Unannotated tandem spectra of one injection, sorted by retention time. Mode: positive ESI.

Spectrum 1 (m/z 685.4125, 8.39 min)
• 207.029 — 48
• 221.010 — 59
• 223.021 — 64
• 249.007 — 53
• 295.005 — 74
• 297.024 — 100
• 313.021 — 57
• 315.030 — 90
• 371.092 — 43
• 425.146 — 43
• 481.218 — 58
• 483.216 — 43
• 613.356 — 46
• 614.357 — 37

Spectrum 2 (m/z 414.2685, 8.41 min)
• 123.115 — 15
• 159.116 — 26
• 161.132 — 35
• 173.130 — 25
• 177.125 — 18
• 199.156 — 20
• 213.156 — 17
• 241.194 — 25
• 301.140 — 27
• 395.359 — 100
• 396.368 — 26
• 412.349 — 27
• 412.375 — 25
• 414.272 — 66

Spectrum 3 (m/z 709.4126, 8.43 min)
• 365.129 — 2
• 447.123 — 2
• 475.187 — 3
• 505.278 — 2
• 577.259 — 3
• 579.297 — 2
• 605.323 — 3
• 633.330 — 3
• 651.324 — 7
• 653.288 — 2
• 653.337 — 4
• 707.243 — 3
• 707.395 — 69
• 709.412 — 100

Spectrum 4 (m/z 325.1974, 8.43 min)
• 85.105 — 6
• 117.892 — 6
• 191.177 — 6
• 195.104 — 4
• 196.145 — 7
• 224.857 — 6
• 239.228 — 4
• 267.191 — 5
• 268.127 — 8
• 269.131 — 4
• 306.332 — 8
• 323.265 — 3
• 323.336 — 4
• 325.194 — 100

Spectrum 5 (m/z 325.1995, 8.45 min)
• 111.106 — 68
• 123.120 — 67
• 136.999 — 100
• 153.175 — 70
• 155.168 — 58
• 167.114 — 43
• 199.159 — 57
• 200.105 — 89
• 227.209 — 54
• 241.196 — 75
• 269.136 — 66
• 323.164 — 99
• 323.261 — 66
• 323.335 — 84

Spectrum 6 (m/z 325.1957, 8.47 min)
• 95.083 — 1
• 153.165 — 3
• 169.095 — 2
• 185.136 — 4
• 209.149 — 2
• 211.069 — 4
• 213.188 — 3
• 279.781 — 1
• 282.822 — 3
• 323.250 — 4
• 323.281 — 4
• 325.200 — 100

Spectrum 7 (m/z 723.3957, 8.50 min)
• 409.132 — 7
• 497.340 — 4
• 499.104 — 5
• 537.277 — 5
• 555.202 — 8
• 593.238 — 6
• 593.272 — 6
• 611.264 — 9
• 667.341 — 11
• 678.515 — 4
• 720.481 — 5
• 721.458 — 5
• 721.515 — 9
• 723.394 — 100

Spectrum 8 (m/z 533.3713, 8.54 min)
• 149.095 — 7
• 181.080 — 12
• 233.091 — 13
• 261.223 — 11
• 293.119 — 6
• 325.189 — 6
• 349.234 — 7
• 363.222 — 6
• 389.287 — 6
• 393.349 — 6
• 416.308 — 7
• 517.394 — 7
• 531.358 — 15
• 533.378 — 100

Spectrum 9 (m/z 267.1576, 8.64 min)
• 81.046 — 15
• 98.988 — 6
• 164.066 — 8
• 192.088 — 12
• 227.235 — 10
• 251.141 — 12
• 267.154 — 100

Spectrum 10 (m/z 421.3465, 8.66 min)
• 159.118 — 4
• 162.979 — 4
• 173.131 — 11
• 180.981 — 7
• 189.165 — 4
• 191.178 — 8
• 193.159 — 6
• 203.144 — 4
• 217.097 — 4
• 217.158 — 72
• 218.161 — 12
• 219.171 — 4
• 403.343 — 5
• 421.341 — 100

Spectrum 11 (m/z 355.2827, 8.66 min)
• 126.147 — 6
• 135.109 — 16
• 227.132 — 12
• 230.138 — 10
• 284.279 — 8
• 284.312 — 7
• 329.884 — 10
• 332.296 — 12
• 351.698 — 10
• 353.240 — 11
• 353.279 — 33
• 353.315 — 15
• 353.360 — 16
• 355.284 — 100

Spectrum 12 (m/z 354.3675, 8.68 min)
• 97.099 — 20
• 213.137 — 30
• 228.187 — 15
• 257.213 — 26
• 284.288 — 100
• 284.914 — 6
• 285.300 — 19
• 335.314 — 14
• 339.266 — 12
• 352.340 — 26
• 352.865 — 6

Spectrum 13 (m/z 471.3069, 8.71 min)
• 98.108 — 14
• 109.077 — 18
• 111.106 — 15
• 139.055 — 15
• 163.075 — 20
• 221.139 — 13
• 245.220 — 16
• 358.277 — 15
• 362.134 — 14
• 413.391 — 18
• 436.433 — 14
• 453.460 — 16
• 469.354 — 24
• 471.313 — 100

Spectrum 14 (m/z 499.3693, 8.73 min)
• 111.115 — 22
• 203.128 — 33
• 204.140 — 34
• 221.156 — 24
• 237.226 — 26
• 281.231 — 28
• 297.233 — 27
• 385.138 — 24
• 422.061 — 33
• 483.303 — 23
• 496.382 — 23
• 496.438 — 24
• 497.316 — 100
• 497.386 — 23

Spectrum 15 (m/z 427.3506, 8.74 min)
• 95.088 — 22
• 99.042 — 18
• 141.134 — 16
• 148.084 — 17
• 163.152 — 21
• 191.180 — 15
• 200.148 — 19
• 205.192 — 17
• 299.259 — 15
• 407.369 — 21
• 409.345 — 40
• 411.349 — 22
• 412.373 — 23
• 427.355 — 100

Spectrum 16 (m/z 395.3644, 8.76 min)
• 139.102 — 66
• 145.096 — 67
• 146.103 — 58
• 175.122 — 59
• 201.159 — 100
• 215.177 — 53
• 229.193 — 65
• 241.201 — 62
• 253.186 — 60
• 281.179 — 53
• 299.287 — 54
• 325.170 — 53
• 393.273 — 60
• 393.311 — 68

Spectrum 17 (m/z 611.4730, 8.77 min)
• 135.119 — 15
• 170.109 — 15
• 202.139 — 15
• 205.196 — 25
• 269.224 — 27
• 286.226 — 15
• 313.251 — 25
• 329.219 — 17
• 423.259 — 17
• 423.362 — 100
• 424.347 — 39
• 424.368 — 49
• 609.453 — 34
• 611.479 — 43

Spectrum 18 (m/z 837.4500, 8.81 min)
• 157.118 — 8
• 267.173 — 6
• 316.273 — 6
• 321.131 — 7
• 377.189 — 6
• 389.243 — 8
• 447.284 — 8
• 523.340 — 9
• 596.232 — 6
• 635.344 — 8
• 781.387 — 14
• 835.426 — 16
• 835.476 — 21
• 837.458 — 100

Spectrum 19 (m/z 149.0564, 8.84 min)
• 105.007 — 100
• 105.035 — 67

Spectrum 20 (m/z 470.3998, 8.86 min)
• 111.122 — 9
• 159.115 — 8
• 172.126 — 8
• 215.148 — 13
• 216.142 — 11
• 271.205 — 11
• 411.363 — 14
• 412.350 — 9
• 429.368 — 100
• 430.377 — 21
• 431.380 — 13
• 447.396 — 9
• 453.260 — 8
• 454.440 — 9

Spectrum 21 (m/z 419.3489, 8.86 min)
• 133.094 — 12
• 137.090 — 6
• 137.131 — 12
• 159.119 — 13
• 173.140 — 9
• 217.150 — 6
• 309.318 — 7
• 320.268 — 4
• 328.272 — 7
• 331.266 — 4
• 331.304 — 13
• 332.265 — 4
• 417.368 — 6
• 419.344 — 100

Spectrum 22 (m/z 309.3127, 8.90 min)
• 97.091 — 15
• 105.069 — 11
• 149.102 — 10
• 155.145 — 15
• 165.119 — 8
• 169.171 — 20
• 183.128 — 11
• 183.171 — 10
• 227.161 — 10
• 281.085 — 9
• 291.304 — 10
• 292.269 — 11
• 307.258 — 12
• 309.310 — 100

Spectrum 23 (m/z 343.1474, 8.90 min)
• 102.095 — 13
• 105.017 — 7
• 105.032 — 32
• 140.860 — 9
• 147.120 — 10
• 163.016 — 8
• 163.074 — 100
• 176.076 — 9
• 218.174 — 8
• 283.126 — 9
• 340.347 — 7
• 341.271 — 14
• 341.357 — 97

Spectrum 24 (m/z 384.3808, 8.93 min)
• 97.109 — 12
• 121.104 — 6
• 181.208 — 6
• 183.095 — 8
• 198.182 — 10
• 216.184 — 7
• 245.221 — 6
• 308.268 — 7
• 338.337 — 9
• 366.364 — 13
• 382.113 — 5
• 382.304 — 8
• 382.828 — 9
• 384.379 — 100

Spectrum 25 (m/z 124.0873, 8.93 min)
• 83.059 — 2
• 124.085 — 100

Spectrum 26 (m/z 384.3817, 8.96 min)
• 95.088 — 85
• 98.108 — 79
• 112.108 — 57
• 139.146 — 70
• 169.197 — 87
• 178.027 — 67
• 187.041 — 61
• 242.809 — 61
• 310.308 — 100
• 327.319 — 74
• 347.341 — 64
• 365.265 — 93
• 366.367 — 85
• 369.340 — 62

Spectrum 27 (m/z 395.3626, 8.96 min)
• 107.088 — 16
• 121.097 — 14
• 159.115 — 17
• 171.122 — 17
• 199.153 — 15
• 215.152 — 15
• 221.106 — 14
• 226.103 — 14
• 235.224 — 15
• 255.211 — 13
• 325.270 — 13
• 335.293 — 13
• 393.305 — 14
• 395.368 — 100

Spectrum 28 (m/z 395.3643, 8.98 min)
• 95.087 — 14
• 130.116 — 14
• 133.096 — 14
• 159.106 — 19
• 159.124 — 14
• 161.131 — 19
• 213.158 — 15
• 214.127 — 14
• 269.179 — 17
• 277.281 — 18
• 338.298 — 15
• 377.334 — 18
• 393.316 — 19
• 395.367 — 100

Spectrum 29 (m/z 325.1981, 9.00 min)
• 90.982 — 8
• 228.104 — 7
• 325.195 — 100

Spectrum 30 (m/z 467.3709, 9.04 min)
• 121.093 — 88
• 123.120 — 54
• 159.125 — 74
• 212.117 — 69
• 227.206 — 58
• 239.146 — 83
• 261.113 — 63
• 283.177 — 100
• 289.034 — 65
• 296.976 — 79
• 338.320 — 82
• 446.365 — 79
• 449.337 — 95
• 465.313 — 49

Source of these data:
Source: Homo sapiens
Acquired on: maXis
Sample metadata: clinical group: deceased; material: skin swab; extract: 80% methanol; method: reverse phase C18, positive ESI, maXis II; treatment: decomposition of donor body outdoors
Title: Postmortem interval prediction using metabolomics - Skin samples during decomposition
